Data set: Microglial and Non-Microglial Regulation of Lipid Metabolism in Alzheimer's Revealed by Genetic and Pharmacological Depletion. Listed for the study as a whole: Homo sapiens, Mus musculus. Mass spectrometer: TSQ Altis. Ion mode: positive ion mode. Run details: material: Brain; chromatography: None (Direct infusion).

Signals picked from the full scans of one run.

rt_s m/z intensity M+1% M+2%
368 723.5 1.2e6 - -
368 834.7 5.0e5 79 -
369 966.6 3.6e5 47 -
372 731.1 5.6e5 - -
372 610.1 3.4e5 54 -
372 744.9 3.9e5 - -
372 830.8 3.3e5 - -
373 639.2 4.0e5 - -
373 625.2 3.6e5 - -
374 892.6 5.2e5 - -
375 834.5 5.6e5 - -
376 932.7 4.2e5 78 -
376 730.2 3.9e5 - -
377 749.4 3.5e5 - -
378 878.5 4.0e5 - -
379 779.2 4.4e5 - -
379 879.5 3.6e5 - -
379 658.2 3.6e5 - -
379 958.0 3.3e5 - -
380 726.5 3.8e5 - -
381 744.5 4.4e5 - -
381 669.5 4.1e5 - -
381 746.9 3.8e5 - -
382 745.5 3.7e5 - -
382 899.6 3.3e5 - -
383 629.0 5.1e5 - -
383 663.6 3.4e5 - -
384 724.6 5.1e5 - -
384 631.0 3.7e5 - -
384 688.9 4.4e5 56 -
384 970.7 3.6e5 - -
385 913.7 6.6e5 67 -
385 880.4 3.6e5 - -
386 830.5 5.6e5 - -
386 986.6 4.0e5 - -
386 747.8 3.7e5 - -
386 644.7 3.4e5 - -
387 952.5 4.1e5 - -
388 762.9 3.7e5 - -
389 636.8 3.7e5 - -
